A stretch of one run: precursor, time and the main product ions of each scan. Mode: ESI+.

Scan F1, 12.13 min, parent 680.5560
439.202 15
440.207 10
495.267 78
496.269 26
551.328 28
552.328 9
613.344 10
663.454 100
664.460 46
665.458 6

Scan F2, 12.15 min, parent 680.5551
439.202 25
495.265 100
496.268 28
497.267 11
551.327 30
552.325 19
607.388 14
608.390 10
663.450 92
664.457 45

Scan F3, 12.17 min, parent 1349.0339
226.955 17
265.964 7
407.100 8
432.917 7
465.357 9
605.903 7
685.433 100
686.437 54
687.437 17
984.889 6

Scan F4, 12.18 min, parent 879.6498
214.142 3
215.126 3
217.105 100
218.107 16
226.951 12
265.963 3
270.975 3
362.925 3
514.323 3
815.516 3

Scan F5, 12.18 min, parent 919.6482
158.963 6
226.954 7
257.059 7
257.099 100
258.100 11
259.080 11
261.132 12
442.301 6
663.445 6
685.434 12

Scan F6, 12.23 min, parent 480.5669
228.231 54
229.236 15
256.265 100
257.262 29
282.325 14
284.295 24
326.344 12
441.296 53
478.292 17
478.505 14

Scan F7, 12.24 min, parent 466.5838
226.952 82
242.290 49
265.964 52
294.880 63
362.930 49
395.207 49
463.298 100
463.779 56
464.305 66
464.780 78

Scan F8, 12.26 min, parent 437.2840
131.945 45
154.980 51
158.962 100
169.079 51
301.212 44
320.863 56
434.300 45
435.215 97
435.296 76
435.385 45

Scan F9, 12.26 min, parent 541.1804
129.985 50
226.946 64
265.966 92
270.991 50
282.054 54
301.067 54
502.497 76
538.587 100
539.272 46
539.327 57

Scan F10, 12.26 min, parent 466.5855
158.959 83
226.953 96
242.261 58
242.288 70
256.261 58
265.969 100
463.292 82
463.780 86
464.301 66
464.521 56

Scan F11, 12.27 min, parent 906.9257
158.958 25
226.951 100
283.265 18
362.925 27
430.915 46
498.909 16
634.873 36
702.858 32
770.852 17
904.568 41

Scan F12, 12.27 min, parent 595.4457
158.965 49
269.271 53
430.915 82
511.282 48
525.292 95
553.451 100
554.455 58
555.454 57
593.354 59
593.427 49

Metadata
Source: Cyanobacteria
MS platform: maXis
Preparation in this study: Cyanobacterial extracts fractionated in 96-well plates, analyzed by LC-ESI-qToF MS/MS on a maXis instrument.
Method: LC-ESI-qToF MS/MS, maXis
Title: Cyanobacteria
